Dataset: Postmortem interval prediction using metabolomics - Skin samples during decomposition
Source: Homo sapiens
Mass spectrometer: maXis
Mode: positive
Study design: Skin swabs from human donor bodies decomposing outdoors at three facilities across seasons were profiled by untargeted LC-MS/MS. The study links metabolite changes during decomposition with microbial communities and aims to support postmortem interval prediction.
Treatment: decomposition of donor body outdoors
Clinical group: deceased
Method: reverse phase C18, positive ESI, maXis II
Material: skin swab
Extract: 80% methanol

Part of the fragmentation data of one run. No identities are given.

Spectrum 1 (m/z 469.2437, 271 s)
* 99.0469 [9]
* 113.0632 [8]
* 123.0691 [6]
* 134.0495 [6]
* 175.1011 [6]
* 189.1170 [11]
* 207.0979 [7]
* 209.1665 [10]
* 211.0949 [8]
* 221.1139 [13]
* 225.1073 [7]
* 227.1222 [10]
* 241.1372 [8]
* 261.1070 [28]
* 267.1266 [18]
* 277.1280 [7]
* 283.1616 [10]
* 293.1910 [8]
* 307.1484 [8]
* 409.2096 [10]
* 435.1686 [6]
* 435.2370 [8]
* 448.2860 [7]
* 452.2531 [8]
* 467.1787 [18]
* 467.2287 [33]
* 467.3142 [11]
* 469.2387 [100]

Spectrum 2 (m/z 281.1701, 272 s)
* 95.0852 [16]
* 97.0346 [9]
* 109.0547 [6]
* 135.0616 [12]
* 135.1097 [8]
* 137.0660 [8]
* 163.0665 [6]
* 163.1062 [6]
* 165.0713 [9]
* 165.1319 [6]
* 185.1524 [6]
* 195.0965 [6]
* 195.1569 [8]
* 209.1535 [6]
* 213.0740 [6]
* 225.1213 [11]
* 230.1003 [9]
* 240.0930 [7]
* 247.2465 [12]
* 258.0683 [12]
* 263.1365 [14]
* 263.2065 [15]
* 264.1595 [8]
* 265.1672 [6]
* 265.2490 [15]
* 279.1530 [7]
* 279.2305 [12]
* 281.1726 [100]

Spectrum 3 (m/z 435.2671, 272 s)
* 97.0636 [4]
* 153.0717 [3]
* 171.1058 [2]
* 220.1030 [2]
* 225.1114 [3]
* 235.0804 [3]
* 243.1057 [2]
* 249.1018 [2]
* 261.1505 [3]
* 263.1379 [3]
* 265.1575 [3]
* 269.0030 [2]
* 273.1442 [3]
* 277.1758 [3]
* 285.1813 [2]
* 333.1471 [3]
* 335.1418 [2]
* 365.1289 [3]
* 370.2314 [4]
* 382.2318 [3]
* 399.2203 [5]
* 415.2267 [6]
* 417.2294 [3]
* 419.1932 [2]
* 433.2011 [9]
* 433.2411 [14]
* 433.3403 [3]
* 435.2719 [100]

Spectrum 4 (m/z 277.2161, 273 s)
* 81.0686 [95]
* 95.0883 [91]
* 100.0793 [91]
* 109.0643 [75]
* 113.0604 [70]
* 136.1211 [60]
* 169.1118 [41]
* 186.1416 [59]
* 191.1462 [43]
* 198.1319 [90]
* 200.9995 [57]
* 203.1799 [54]
* 206.1493 [74]
* 213.1642 [60]
* 221.1342 [73]
* 222.1539 [60]
* 223.1524 [100]
* 227.1564 [75]
* 228.0693 [80]
* 233.1410 [90]
* 234.1883 [47]
* 235.1023 [47]
* 241.0904 [55]
* 241.1549 [44]
* 259.1378 [44]
* 260.1154 [55]
* 261.1063 [46]
* 275.1830 [54]

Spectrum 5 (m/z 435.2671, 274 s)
* 135.1180 [5]
* 163.0710 [5]
* 173.0897 [4]
* 199.1324 [4]
* 203.1342 [4]
* 219.0740 [4]
* 221.1313 [4]
* 225.1013 [4]
* 227.1029 [5]
* 227.1308 [11]
* 245.1451 [6]
* 249.1522 [7]
* 261.0975 [7]
* 277.1054 [5]
* 279.1737 [4]
* 311.0511 [6]
* 316.2132 [4]
* 365.1352 [4]
* 374.6834 [6]
* 375.2202 [4]
* 377.2378 [4]
* 397.2022 [4]
* 401.2388 [5]
* 415.2229 [6]
* 417.2292 [4]
* 433.2170 [21]
* 433.2942 [7]
* 435.2722 [100]

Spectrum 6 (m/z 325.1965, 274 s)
* 107.0899 [22]
* 125.0623 [22]
* 127.0249 [30]
* 129.0947 [22]
* 141.0305 [28]
* 153.0962 [36]
* 155.0875 [48]
* 159.0662 [26]
* 166.1647 [27]
* 189.1181 [46]
* 194.9774 [25]
* 209.1137 [27]
* 213.1301 [21]
* 248.0726 [23]
* 256.1124 [25]
* 262.1995 [26]
* 277.2011 [41]
* 278.1952 [22]
* 291.1441 [23]
* 291.1994 [57]
* 306.1879 [26]
* 307.1568 [27]
* 307.2009 [35]
* 308.2030 [23]
* 309.1612 [39]
* 309.2095 [31]
* 323.1898 [27]
* 325.1939 [100]

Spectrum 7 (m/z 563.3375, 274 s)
* 95.0802 [16]
* 121.0612 [18]
* 151.0656 [17]
* 200.1395 [16]
* 233.0817 [22]
* 251.1185 [21]
* 255.1486 [16]
* 261.0962 [20]
* 263.1459 [18]
* 279.2380 [21]
* 292.2692 [16]
* 293.1403 [21]
* 307.1272 [16]
* 309.1519 [22]
* 337.1007 [48]
* 341.1881 [21]
* 351.2224 [34]
* 355.1293 [20]
* 365.1227 [23]
* 435.2595 [17]
* 527.3120 [16]
* 530.2844 [16]
* 542.3450 [16]
* 560.3012 [23]
* 561.2328 [24]
* 561.2633 [25]
* 561.3074 [74]
* 561.3572 [100]

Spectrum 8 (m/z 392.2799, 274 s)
* 93.0683 [25]
* 119.0478 [21]
* 121.1087 [23]
* 138.0714 [19]
* 149.0205 [26]
* 151.1132 [19]
* 161.1297 [23]
* 174.0603 [31]
* 175.1287 [19]
* 181.1181 [19]
* 211.1362 [41]
* 227.1241 [26]
* 232.1557 [30]
* 233.0746 [32]
* 235.0511 [21]
* 235.0958 [20]
* 253.1027 [20]
* 259.0732 [19]
* 263.1222 [23]
* 295.2357 [21]
* 331.2216 [22]
* 356.1831 [20]
* 373.1956 [32]
* 375.2327 [24]
* 377.2239 [27]
* 379.1577 [21]
* 390.2690 [23]
* 392.2824 [100]

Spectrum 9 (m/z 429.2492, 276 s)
* 93.0595 [58]
* 99.0817 [45]
* 101.0392 [48]
* 114.0865 [52]
* 114.1244 [44]
* 119.0713 [50]
* 123.0471 [51]
* 125.0938 [56]
* 151.1117 [64]
* 177.0622 [46]
* 181.0836 [44]
* 213.1026 [46]
* 241.1460 [44]
* 242.0714 [46]
* 253.1279 [49]
* 259.0368 [46]
* 273.1135 [46]
* 275.0884 [44]
* 293.1672 [76]
* 311.2055 [45]
* 377.2341 [46]
* 395.2326 [87]
* 395.2826 [55]
* 411.1832 [49]
* 411.2394 [44]
* 413.2339 [87]
* 415.2375 [44]
* 427.2414 [100]

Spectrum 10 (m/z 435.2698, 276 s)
* 103.0082 [9]
* 107.0517 [15]
* 107.0774 [9]
* 111.0773 [10]
* 131.0604 [8]
* 155.0944 [9]
* 165.1301 [8]
* 169.0995 [8]
* 171.0918 [11]
* 175.1111 [9]
* 188.1239 [8]
* 195.0451 [8]
* 213.0415 [8]
* 223.1019 [11]
* 227.1184 [9]
* 244.2034 [10]
* 245.1086 [9]
* 275.1327 [9]
* 293.1464 [8]
* 333.2039 [9]
* 360.0735 [8]
* 377.1360 [10]
* 387.2109 [12]
* 401.2059 [10]
* 419.2395 [12]
* 433.1771 [17]
* 433.2261 [47]
* 435.2655 [100]

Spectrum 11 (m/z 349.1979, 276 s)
* 99.0500 [11]
* 133.0979 [9]
* 149.1259 [7]
* 155.1546 [9]
* 159.1238 [14]
* 161.0951 [8]
* 163.0791 [8]
* 165.0194 [8]
* 205.0843 [8]
* 207.0630 [8]
* 207.0988 [9]
* 209.0700 [11]
* 229.1453 [9]
* 231.1308 [8]
* 247.0831 [17]
* 253.0060 [10]
* 253.1040 [9]
* 257.1030 [9]
* 264.2098 [13]
* 313.1375 [17]
* 330.2391 [9]
* 331.1418 [8]
* 333.2488 [12]
* 333.2805 [13]
* 347.1360 [29]
* 347.1840 [26]
* 347.2795 [10]
* 349.2031 [100]

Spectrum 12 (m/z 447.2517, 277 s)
* 91.0525 [34]
* 105.0715 [60]
* 111.0824 [33]
* 125.0952 [33]
* 137.1011 [40]
* 190.0567 [36]
* 192.1035 [31]
* 205.1038 [36]
* 209.0699 [36]
* 227.1242 [57]
* 240.1671 [48]
* 241.0824 [31]
* 241.1351 [48]
* 249.1346 [52]
* 253.1373 [43]
* 264.1923 [41]
* 270.1699 [38]
* 287.1501 [32]
* 291.1707 [49]
* 297.0949 [41]
* 305.1316 [40]
* 347.1845 [37]
* 355.2125 [33]
* 429.2499 [38]
* 429.2794 [40]
* 445.1990 [85]
* 445.2306 [71]
* 445.2691 [100]

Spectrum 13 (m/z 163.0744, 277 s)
* 91.0508 [11]
* 101.0932 [9]
* 105.0340 [28]
* 163.0782 [100]

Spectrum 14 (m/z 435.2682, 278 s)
* 109.0575 [3]
* 121.0168 [3]
* 125.0679 [3]
* 173.0313 [3]
* 185.1272 [4]
* 187.1429 [3]
* 209.0447 [3]
* 228.1976 [3]
* 245.0737 [3]
* 273.0908 [3]
* 291.1902 [3]
* 293.1866 [3]
* 317.1591 [3]
* 335.1575 [5]
* 387.1944 [3]
* 388.1571 [4]
* 400.2550 [3]
* 408.1338 [3]
* 415.2257 [4]
* 415.2731 [3]
* 417.2371 [5]
* 417.2632 [5]
* 419.2756 [3]
* 433.2166 [19]
* 433.2549 [25]
* 433.3092 [4]
* 433.3394 [3]
* 435.2690 [100]

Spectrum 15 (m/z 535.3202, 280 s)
* 104.1078 [16]
* 123.0772 [11]
* 183.9924 [13]
* 184.0744 [31]
* 233.0769 [14]
* 241.1992 [11]
* 265.1319 [24]
* 283.1162 [10]
* 293.1429 [17]
* 307.1476 [12]
* 307.1722 [10]
* 309.1744 [15]
* 329.0964 [12]
* 333.1468 [10]
* 335.1589 [12]
* 337.1005 [27]
* 373.2061 [13]
* 408.2526 [10]
* 419.1916 [10]
* 419.2382 [22]
* 460.2759 [15]
* 518.3059 [19]
* 519.2749 [14]
* 532.3481 [14]
* 533.2626 [47]
* 533.3097 [47]
* 533.3893 [19]
* 535.3258 [100]

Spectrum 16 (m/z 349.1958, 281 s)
* 133.0473 [23]
* 167.1091 [25]
* 177.0117 [17]
* 177.0926 [17]
* 195.1028 [23]
* 223.0109 [18]
* 235.2196 [23]
* 239.1232 [24]
* 245.0869 [17]
* 249.1327 [17]
* 250.1585 [30]
* 261.2060 [20]
* 263.0852 [16]
* 264.1635 [18]
* 275.2654 [27]
* 276.1888 [19]
* 279.2251 [16]
* 297.1291 [20]
* 299.1312 [21]
* 304.0999 [23]
* 305.1704 [19]
* 312.2148 [15]
* 313.2047 [20]
* 318.1873 [17]
* 330.2384 [23]
* 331.2641 [16]
* 347.1831 [100]
* 347.2811 [18]

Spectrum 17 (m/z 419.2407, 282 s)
* 158.1255 [4]
* 163.1141 [3]
* 170.1553 [4]
* 174.1120 [4]
* 181.0842 [4]
* 193.1279 [4]
* 203.0879 [4]
* 227.1067 [6]
* 229.1497 [8]
* 234.0722 [4]
* 237.1636 [4]
* 243.1215 [4]
* 251.1594 [4]
* 259.0986 [4]
* 262.2421 [4]
* 263.1707 [4]
* 279.1274 [4]
* 296.1250 [4]
* 301.1385 [4]
* 358.2129 [4]
* 362.1953 [4]
* 389.2134 [4]
* 399.2346 [7]
* 402.1226 [5]
* 417.1560 [7]
* 417.2463 [10]
* 417.2878 [5]
* 419.2411 [100]

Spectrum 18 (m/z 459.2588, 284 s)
* 91.0168 [26]
* 97.1004 [26]
* 109.0628 [29]
* 133.1090 [21]
* 153.0960 [24]
* 189.1080 [20]
* 197.1440 [22]
* 209.1261 [21]
* 211.1156 [22]
* 227.1302 [70]
* 233.0771 [77]
* 245.1183 [38]
* 247.1300 [25]
* 247.2149 [21]
* 253.1400 [100]
* 259.1541 [24]
* 261.1097 [37]
* 271.1477 [28]
* 276.2145 [23]
* 293.2146 [24]
* 299.1570 [25]
* 381.1235 [22]
* 407.1577 [20]
* 408.1815 [20]
* 425.1939 [26]
* 441.2375 [42]
* 442.2241 [38]
* 443.2545 [43]

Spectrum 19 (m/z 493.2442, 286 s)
* 85.0652 [23]
* 121.1103 [20]
* 141.0953 [22]
* 163.1020 [20]
* 167.0942 [18]
* 175.1524 [22]
* 183.1296 [20]
* 191.1383 [25]
* 193.1223 [29]
* 215.1374 [22]
* 225.1249 [31]
* 251.1326 [36]
* 252.1469 [27]
* 257.1031 [22]
* 267.1465 [18]
* 267.2143 [25]
* 284.1593 [19]
* 299.1204 [20]
* 321.1519 [19]
* 337.1786 [20]
* 395.1245 [20]
* 421.2151 [21]
* 433.2465 [20]
* 473.2375 [31]
* 473.2943 [24]
* 477.3089 [22]
* 491.2286 [61]
* 491.2740 [100]

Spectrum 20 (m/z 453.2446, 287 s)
* 121.0954 [9]
* 123.0413 [10]
* 151.1343 [8]
* 161.0938 [9]
* 165.0946 [12]
* 172.1202 [9]
* 195.0271 [9]
* 195.1101 [8]
* 215.0105 [11]
* 224.1434 [8]
* 239.0445 [9]
* 247.0889 [9]
* 258.0838 [9]
* 261.0125 [9]
* 267.0862 [9]
* 282.1954 [8]
* 285.1891 [12]
* 295.2084 [10]
* 325.1680 [12]
* 358.2562 [10]
* 375.2710 [11]
* 413.2220 [10]
* 421.2593 [9]
* 434.3118 [8]
* 435.2726 [12]
* 451.2430 [31]
* 451.2793 [36]
* 453.2421 [100]

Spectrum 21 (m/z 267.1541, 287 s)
* 95.0733 [5]
* 105.0357 [5]
* 107.0827 [4]
* 110.1052 [5]
* 111.0694 [4]
* 127.0601 [4]
* 141.0867 [5]
* 151.1124 [4]
* 152.0746 [4]
* 160.9917 [5]
* 163.0704 [6]
* 165.0544 [3]
* 166.1441 [5]
* 167.1103 [3]
* 179.0737 [6]
* 198.1753 [5]
* 203.1167 [7]
* 203.1779 [6]
* 207.0130 [3]
* 222.1503 [4]
* 243.0869 [3]
* 248.1295 [5]
* 249.1396 [6]
* 249.1863 [4]
* 251.2047 [4]
* 264.8115 [2]
* 265.1261 [5]
* 267.1537 [100]

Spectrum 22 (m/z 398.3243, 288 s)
* 123.0046 [5]
* 123.0834 [5]
* 137.0315 [5]
* 156.1362 [19]
* 159.0833 [5]
* 166.1225 [4]
* 181.1003 [5]
* 183.1333 [4]
* 184.1381 [4]
* 200.1351 [4]
* 212.1961 [28]
* 228.2013 [5]
* 253.1824 [5]
* 256.1580 [5]
* 256.1860 [17]
* 274.2167 [5]
* 307.1296 [5]
* 308.2563 [5]
* 331.1929 [6]
* 351.2119 [5]
* 378.2762 [6]
* 379.2962 [6]
* 380.2352 [5]
* 383.1153 [4]
* 387.1674 [5]
* 396.2377 [15]
* 396.2950 [53]
* 398.3245 [100]

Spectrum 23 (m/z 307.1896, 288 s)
* 111.0654 [23]
* 119.0481 [21]
* 125.0612 [19]
* 141.0615 [18]
* 146.0295 [17]
* 161.1009 [19]
* 174.0852 [41]
* 179.1074 [19]
* 179.1295 [16]
* 191.0637 [23]
* 193.1104 [17]
* 203.0993 [18]
* 209.1053 [16]
* 233.0478 [16]
* 233.1030 [21]
* 235.1265 [18]
* 245.0746 [16]
* 261.0847 [17]
* 264.1590 [18]
* 273.1866 [32]
* 285.1508 [14]
* 289.0981 [19]
* 289.1757 [44]
* 289.2560 [15]
* 291.2009 [53]
* 305.1301 [19]
* 305.2173 [15]
* 307.1867 [100]

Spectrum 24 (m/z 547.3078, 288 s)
* 150.0668 [7]
* 187.1097 [6]
* 189.0826 [8]
* 193.1034 [8]
* 203.1456 [7]
* 233.0747 [29]
* 261.1025 [8]
* 262.1105 [6]
* 291.1204 [7]
* 309.2102 [9]
* 319.1871 [5]
* 336.9986 [5]
* 337.1018 [100]
* 338.1105 [25]
* 338.1997 [6]
* 339.0993 [7]
* 361.2179 [7]
* 365.0963 [5]
* 387.2339 [10]
* 397.2236 [7]
* 409.2121 [7]
* 491.2599 [6]
* 511.2927 [5]
* 529.2956 [6]
* 530.3011 [5]
* 545.2365 [6]
* 545.2900 [8]
* 545.3379 [11]

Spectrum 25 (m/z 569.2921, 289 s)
* 99.0478 [32]
* 141.1301 [23]
* 165.1196 [26]
* 186.1294 [23]
* 223.0521 [26]
* 226.0676 [25]
* 227.1044 [23]
* 232.0927 [26]
* 239.1105 [25]
* 245.1098 [24]
* 245.1425 [24]
* 251.1239 [27]
* 267.1186 [24]
* 267.1558 [55]
* 275.1676 [27]
* 281.0968 [25]
* 295.2204 [37]
* 311.2249 [32]
* 341.1729 [43]
* 344.2030 [30]
* 415.2198 [39]
* 535.2837 [30]
* 566.2755 [36]
* 566.3508 [75]
* 567.2714 [99]
* 567.3261 [93]
* 567.4090 [24]
* 569.2883 [100]

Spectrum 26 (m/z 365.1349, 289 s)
* 81.0503 [2]
* 93.0653 [1]
* 107.0830 [1]
* 109.0267 [1]
* 123.0467 [2]
* 127.0779 [1]
* 149.0349 [1]
* 157.1204 [1]
* 175.1289 [1]
* 189.0199 [2]
* 191.0722 [1]
* 211.1475 [2]
* 221.0746 [2]
* 222.1724 [1]
* 231.0385 [1]
* 243.0931 [2]
* 247.1212 [2]
* 267.1139 [1]
* 291.1825 [2]
* 292.1875 [2]
* 331.2517 [2]
* 348.1761 [1]
* 349.2393 [2]
* 363.1738 [6]
* 363.2077 [4]
* 363.2980 [2]
* 363.3165 [2]
* 365.1315 [100]

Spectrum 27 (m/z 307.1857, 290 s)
* 93.0711 [16]
* 121.0680 [12]
* 125.0983 [19]
* 127.0669 [12]
* 150.0805 [12]
* 155.0709 [16]
* 159.0768 [21]
* 174.0966 [12]
* 191.0581 [13]
* 199.1060 [17]
* 215.1365 [14]
* 233.1458 [19]
* 245.0745 [22]
* 245.1569 [12]
* 259.0727 [21]
* 261.1480 [17]
* 262.1952 [14]
* 270.1018 [12]
* 271.1643 [17]
* 288.2087 [12]
* 289.1363 [26]
* 289.1717 [26]
* 289.2196 [15]
* 291.1930 [24]
* 303.1494 [13]
* 305.1753 [18]
* 305.2133 [18]
* 307.1887 [100]

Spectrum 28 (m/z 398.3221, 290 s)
* 96.0875 [16]
* 101.0650 [18]
* 135.0856 [26]
* 161.1261 [16]
* 166.1386 [20]
* 182.1084 [30]
* 182.1432 [15]
* 183.1424 [15]
* 185.1055 [19]
* 189.1136 [15]
* 191.1021 [19]
* 200.1304 [30]
* 207.1300 [14]
* 212.1935 [15]
* 240.1402 [18]
* 240.2039 [18]
* 251.1272 [17]
* 253.0234 [15]
* 256.1636 [14]
* 256.1956 [43]
* 257.1957 [30]
* 259.1714 [15]
* 295.1502 [23]
* 295.2250 [21]
* 379.2428 [18]
* 390.2236 [18]
* 396.2782 [69]
* 398.3253 [100]

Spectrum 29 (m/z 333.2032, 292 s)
* 91.0485 [4]
* 105.0323 [4]
* 111.0801 [4]
* 113.0951 [5]
* 135.1128 [4]
* 149.0583 [30]
* 150.0614 [4]
* 151.0605 [5]
* 155.1111 [4]
* 177.1268 [5]
* 189.0693 [4]
* 223.0381 [4]
* 223.0967 [4]
* 252.0462 [4]
* 259.0920 [4]
* 268.2086 [4]
* 278.0744 [4]
* 279.1805 [4]
* 279.2337 [10]
* 295.2244 [5]
* 299.2295 [4]
* 306.1178 [4]
* 313.2452 [5]
* 315.1299 [5]
* 327.1718 [4]
* 331.1989 [6]
* 331.2255 [6]
* 333.2017 [100]

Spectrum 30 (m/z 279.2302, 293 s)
* 81.0302 [5]
* 93.0727 [5]
* 95.0855 [13]
* 97.0988 [4]
* 105.0243 [4]
* 111.1138 [4]
* 113.0992 [7]
* 121.1063 [6]
* 127.0797 [4]
* 127.0979 [5]
* 127.1153 [9]
* 135.1209 [5]
* 147.1142 [6]
* 149.1344 [5]
* 151.1310 [4]
* 161.1333 [5]
* 167.1063 [5]
* 185.1354 [5]
* 191.0854 [9]
* 197.1424 [8]
* 212.0594 [5]
* 251.2106 [4]
* 261.1967 [5]
* 261.2171 [6]
* 263.1539 [5]
* 277.1775 [9]
* 277.2211 [14]
* 279.2285 [100]

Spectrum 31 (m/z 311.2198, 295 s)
* 81.0288 [15]
* 95.0488 [15]
* 97.0574 [20]
* 99.0473 [28]
* 107.0456 [16]
* 109.0996 [27]
* 125.1018 [25]
* 135.1124 [19]
* 155.0721 [21]
* 157.0887 [19]
* 167.1052 [27]
* 173.1143 [23]
* 175.1029 [23]
* 179.1070 [20]
* 181.1341 [16]
* 203.1369 [18]
* 206.1138 [16]
* 211.1391 [17]
* 225.1107 [19]
* 258.1891 [24]
* 271.1165 [15]
* 275.1294 [19]
* 275.1949 [100]
* 276.2134 [45]
* 293.2113 [94]
* 294.2073 [52]
* 305.0663 [17]
* 309.2030 [28]

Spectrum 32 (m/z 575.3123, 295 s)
* 96.0987 [9]
* 227.1323 [30]
* 233.1218 [9]
* 251.1303 [14]
* 261.0585 [13]
* 261.1126 [26]
* 262.1086 [18]
* 276.1758 [9]
* 335.1644 [13]
* 337.1031 [100]
* 337.2411 [17]
* 338.1089 [24]
* 347.2260 [11]
* 365.1366 [76]
* 366.1395 [26]
* 383.1747 [12]
* 387.1417 [11]
* 387.2022 [26]
* 401.2332 [13]
* 415.2051 [12]
* 415.2413 [10]
* 461.2416 [12]
* 521.2819 [9]
* 539.2478 [9]
* 539.3167 [11]
* 557.2857 [23]
* 573.2695 [10]
* 575.3162 [41]

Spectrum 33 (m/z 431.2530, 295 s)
* 105.0722 [49]
* 126.1001 [44]
* 136.0410 [38]
* 137.0473 [52]
* 169.1194 [39]
* 177.1351 [52]
* 217.0835 [40]
* 228.1546 [41]
* 233.1416 [43]
* 241.1517 [53]
* 269.1472 [40]
* 272.1716 [72]
* 289.1376 [46]
* 290.1442 [77]
* 291.1870 [59]
* 311.2098 [40]
* 311.2299 [43]
* 315.1544 [41]
* 325.1797 [45]
* 359.2369 [39]
* 368.2470 [46]
* 397.2714 [55]
* 412.3351 [63]
* 413.3160 [51]
* 413.3376 [40]
* 429.1603 [67]
* 429.2232 [100]
* 429.2679 [57]

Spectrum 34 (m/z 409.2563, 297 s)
* 99.9620 [14]
* 105.0683 [19]
* 141.0941 [12]
* 153.0570 [12]
* 161.0936 [11]
* 169.1204 [14]
* 208.1151 [11]
* 237.2346 [12]
* 249.1369 [17]
* 258.0305 [12]
* 261.1098 [13]
* 263.1546 [15]
* 291.2205 [14]
* 309.1667 [15]
* 321.2370 [17]
* 331.1577 [12]
* 333.3226 [11]
* 339.2125 [14]
* 347.1851 [12]
* 347.2117 [11]
* 390.2638 [12]
* 391.2931 [11]
* 393.2305 [14]
* 393.2580 [16]
* 407.1581 [13]
* 407.1956 [22]
* 407.2352 [53]
* 409.2546 [100]

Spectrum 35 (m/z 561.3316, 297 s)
* 157.0910 [19]
* 171.0977 [18]
* 189.1116 [28]
* 213.1086 [42]
* 214.1138 [14]
* 227.1261 [68]
* 231.1210 [15]
* 245.1369 [35]
* 337.1089 [12]
* 355.2088 [62]
* 369.2240 [40]
* 370.2338 [11]
* 373.1488 [10]
* 373.2211 [64]
* 374.2283 [10]
* 387.2344 [74]
* 388.2099 [11]
* 401.2113 [47]
* 402.2169 [11]
* 415.2020 [13]
* 415.2392 [31]
* 525.3016 [41]
* 526.3171 [16]
* 543.3135 [100]
* 544.3209 [40]
* 545.3272 [9]
* 559.2957 [25]
* 561.3350 [67]

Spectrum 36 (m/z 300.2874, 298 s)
* 107.0484 [75]
* 125.0997 [60]
* 129.0594 [31]
* 132.9485 [44]
* 133.0989 [35]
* 134.1014 [34]
* 141.1211 [35]
* 153.0882 [37]
* 153.1268 [29]
* 170.1953 [26]
* 176.1566 [24]
* 189.1105 [100]
* 198.1034 [31]
* 203.1266 [28]
* 205.1947 [29]
* 209.1926 [32]
* 217.0750 [27]
* 219.0446 [44]
* 224.2159 [30]
* 235.2295 [27]
* 243.2005 [33]
* 258.2480 [39]
* 263.0674 [36]
* 267.1913 [27]
* 273.1296 [27]
* 280.2366 [27]
* 281.1182 [27]
* 283.1895 [24]

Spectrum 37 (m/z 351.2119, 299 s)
* 95.0899 [4]
* 99.0739 [3]
* 99.1063 [3]
* 109.0680 [3]
* 111.0426 [3]
* 115.0883 [3]
* 117.0567 [2]
* 127.0694 [3]
* 151.1034 [4]
* 165.0812 [3]
* 177.1220 [5]
* 180.0638 [3]
* 217.1627 [3]
* 218.1622 [5]
* 223.0953 [3]
* 229.1594 [2]
* 250.1350 [4]
* 251.1239 [3]
* 254.0525 [3]
* 267.1682 [3]
* 289.1908 [3]
* 290.1431 [3]
* 311.1952 [3]
* 333.2591 [3]
* 335.2331 [3]
* 349.1275 [10]
* 349.2029 [22]
* 351.2120 [100]

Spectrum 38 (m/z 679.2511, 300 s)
* 224.0993 [3]
* 258.1126 [3]
* 279.2125 [3]
* 333.2083 [3]
* 334.2068 [3]
* 335.1819 [7]
* 335.2201 [22]
* 336.2105 [4]
* 337.0374 [6]
* 337.1010 [60]
* 337.2108 [6]
* 338.1089 [9]
* 339.0861 [3]
* 349.1354 [3]
* 351.2012 [3]
* 353.2311 [3]
* 363.1783 [4]
* 363.2188 [5]
* 365.0669 [7]
* 365.1348 [100]
* 365.1957 [4]
* 366.1380 [25]
* 367.1254 [4]
* 367.1948 [5]
* 661.3726 [3]
* 677.3045 [4]
* 677.3486 [5]
* 677.4428 [4]

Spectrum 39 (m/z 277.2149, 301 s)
* 99.0756 [11]
* 105.0342 [14]
* 122.1015 [14]
* 129.0699 [12]
* 141.1295 [10]
* 143.0973 [11]
* 149.0997 [9]
* 149.1337 [12]
* 153.1215 [14]
* 155.1099 [14]
* 161.1318 [10]
* 162.0533 [11]
* 175.1366 [12]
* 177.1258 [10]
* 177.1574 [17]
* 180.0892 [8]
* 195.1277 [11]
* 197.1305 [9]
* 207.1324 [14]
* 218.1559 [13]
* 233.2185 [12]
* 241.1755 [9]
* 243.1979 [9]
* 260.1844 [10]
* 261.2247 [27]
* 262.1632 [10]
* 275.2808 [10]
* 277.2129 [100]

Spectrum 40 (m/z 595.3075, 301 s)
* 171.1028 [7]
* 181.0824 [12]
* 191.1566 [8]
* 209.0802 [9]
* 213.0450 [8]
* 227.1194 [7]
* 267.1607 [14]
* 279.1667 [10]
* 284.1785 [7]
* 293.1417 [9]
* 295.2248 [7]
* 325.1785 [7]
* 337.1127 [12]
* 338.1114 [14]
* 351.1819 [9]
* 351.2092 [9]
* 363.1731 [9]
* 409.2048 [8]
* 423.2380 [8]
* 435.1588 [9]
* 524.3402 [7]
* 557.2762 [9]
* 592.3193 [11]
* 592.3666 [8]
* 592.4066 [17]
* 593.3339 [35]
* 593.4130 [15]
* 595.3102 [100]

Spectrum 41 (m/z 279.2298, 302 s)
* 83.0521 [35]
* 109.0646 [31]
* 121.0628 [44]
* 123.0364 [35]
* 125.0961 [30]
* 135.1108 [34]
* 149.0983 [52]
* 161.1217 [48]
* 163.0964 [39]
* 163.1507 [41]
* 167.0901 [42]
* 177.0353 [32]
* 202.0782 [31]
* 211.1663 [32]
* 215.1808 [34]
* 221.2298 [32]
* 233.2273 [49]
* 234.2317 [45]
* 239.1601 [31]
* 247.0836 [31]
* 250.2220 [33]
* 259.1969 [37]
* 261.2156 [100]
* 262.2359 [45]
* 263.2313 [39]
* 271.0779 [35]
* 277.1806 [71]
* 277.2246 [35]

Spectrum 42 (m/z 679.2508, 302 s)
* 211.1033 [4]
* 227.0546 [3]
* 228.1288 [3]
* 247.0880 [3]
* 285.1315 [3]
* 323.1875 [4]
* 334.2010 [4]
* 335.2169 [18]
* 337.0577 [10]
* 337.1059 [59]
* 338.1082 [7]
* 349.2016 [5]
* 351.2062 [9]
* 353.1914 [4]
* 353.2268 [7]
* 354.1989 [4]
* 363.1661 [4]
* 363.2235 [4]
* 364.2352 [4]
* 365.0495 [7]
* 365.1334 [100]
* 366.1400 [32]
* 367.1444 [9]
* 367.1938 [7]
* 676.4221 [6]
* 677.3256 [8]
* 677.3729 [8]
* 677.4492 [6]

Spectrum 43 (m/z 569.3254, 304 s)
* 83.0415 [25]
* 112.1217 [25]
* 123.0348 [25]
* 137.1029 [36]
* 173.1282 [26]
* 189.0738 [34]
* 212.1334 [26]
* 227.1252 [29]
* 239.1148 [31]
* 251.1601 [48]
* 261.1081 [56]
* 293.1925 [34]
* 329.1490 [31]
* 333.2043 [57]
* 337.1145 [64]
* 369.2121 [25]
* 383.1968 [32]
* 407.2253 [46]
* 409.2224 [42]
* 421.1979 [25]
* 421.2400 [36]
* 439.1420 [41]
* 550.2891 [31]
* 553.3497 [25]
* 566.3107 [46]
* 566.3615 [27]
* 567.2772 [92]
* 567.3258 [100]

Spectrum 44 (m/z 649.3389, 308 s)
* 335.2183 [36]
* 336.1727 [2]
* 336.2177 [5]
* 337.0096 [3]
* 337.1029 [100]
* 337.2336 [6]
* 338.1088 [15]
* 349.2001 [2]
* 365.1223 [4]
* 647.3613 [3]
* 647.4116 [2]

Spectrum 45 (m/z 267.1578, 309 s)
* 81.0729 [5]
* 85.0554 [3]
* 91.0593 [3]
* 95.0842 [5]
* 111.0307 [3]
* 113.0576 [2]
* 125.0479 [3]
* 151.0785 [3]
* 165.0845 [3]
* 169.0667 [3]
* 170.0867 [3]
* 171.0568 [3]
* 175.0350 [4]
* 179.0040 [2]
* 185.1166 [3]
* 203.0065 [4]
* 205.1588 [2]
* 217.0170 [2]
* 231.0204 [4]
* 247.0236 [3]
* 249.1285 [4]
* 249.1834 [2]
* 250.1469 [2]
* 251.0755 [3]
* 253.1860 [2]
* 265.1277 [2]
* 265.1730 [10]
* 267.1539 [100]

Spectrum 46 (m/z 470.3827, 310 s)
* 109.0779 [23]
* 125.0842 [29]
* 153.0940 [23]
* 170.1164 [100]
* 175.1137 [28]
* 185.1291 [33]
* 188.1217 [42]
* 193.1089 [24]
* 195.1413 [33]
* 196.0948 [23]
* 233.0860 [36]
* 234.0854 [25]
* 261.0871 [44]
* 261.1118 [81]
* 276.2073 [29]
* 279.1576 [33]
* 293.2131 [29]
* 351.1937 [23]
* 407.2693 [26]
* 409.1835 [23]
* 435.1848 [26]
* 440.1794 [24]
* 444.1919 [27]
* 453.2592 [26]
* 454.3547 [27]
* 465.3113 [28]
* 468.0622 [28]
* 468.3006 [47]

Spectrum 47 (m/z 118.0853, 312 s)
* 117.1102 [23]
* 118.0888 [100]
* 118.5775 [8]

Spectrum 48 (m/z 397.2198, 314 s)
* 89.0607 [8]
* 98.9935 [9]
* 137.0986 [8]
* 139.0799 [9]
* 153.0845 [8]
* 171.1064 [8]
* 172.1211 [8]
* 177.0535 [8]
* 190.9790 [10]
* 203.1093 [8]
* 209.0855 [11]
* 209.1173 [10]
* 209.1573 [9]
* 219.1404 [8]
* 223.1367 [9]
* 226.1441 [10]
* 227.1258 [10]
* 231.1027 [11]
* 250.1356 [8]
* 253.1582 [8]
* 267.1223 [8]
* 295.1324 [9]
* 334.2639 [8]
* 341.2381 [10]
* 351.1559 [9]
* 379.2318 [21]
* 395.2451 [16]
* 397.2203 [100]

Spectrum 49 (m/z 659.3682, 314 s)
* 177.0625 [20]
* 189.1134 [22]
* 227.1265 [100]
* 228.1340 [17]
* 233.0734 [19]
* 246.1476 [15]
* 261.0421 [55]
* 319.1890 [19]
* 335.2151 [32]
* 337.0980 [29]
* 337.2225 [18]
* 347.2209 [18]
* 349.1761 [23]
* 349.2071 [29]
* 351.2213 [17]
* 379.2050 [17]
* 397.2144 [19]
* 397.2301 [22]
* 415.2279 [31]
* 416.2107 [18]
* 469.1411 [31]
* 471.2378 [40]
* 472.2668 [29]
* 623.3271 [16]
* 641.3546 [38]
* 657.1611 [16]
* 657.2310 [26]
* 657.2795 [50]

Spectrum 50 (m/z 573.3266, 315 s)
* 95.0863 [12]
* 213.1184 [14]
* 227.1255 [35]
* 240.2077 [10]
* 245.1434 [19]
* 261.1093 [100]
* 262.0990 [9]
* 308.1893 [9]
* 309.1995 [10]
* 335.2189 [73]
* 336.2233 [16]
* 337.0407 [11]
* 337.0943 [54]
* 337.2316 [15]
* 338.1245 [10]
* 339.0398 [8]
* 359.2032 [10]
* 365.1025 [17]
* 365.1317 [28]
* 365.1871 [12]
* 366.1346 [22]
* 385.2141 [10]
* 399.2389 [9]
* 415.2006 [9]
* 415.2366 [11]
* 555.2838 [17]
* 571.3093 [12]
* 571.3655 [8]

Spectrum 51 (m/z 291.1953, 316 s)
* 91.0566 [54]
* 95.0526 [77]
* 108.0723 [40]
* 109.0930 [98]
* 113.0669 [46]
* 121.0670 [40]
* 121.1034 [100]
* 125.0982 [30]
* 137.1074 [42]
* 140.0643 [39]
* 149.0974 [44]
* 153.0938 [40]
* 159.0112 [30]
* 163.0934 [29]
* 165.0918 [58]
* 168.0859 [36]
* 177.1145 [19]
* 183.1714 [36]
* 192.0395 [40]
* 205.1328 [27]
* 207.1281 [45]
* 209.1249 [29]
* 248.1239 [16]
* 275.0550 [27]
* 275.1844 [43]
* 275.2061 [28]
* 289.1529 [38]
* 289.2619 [21]
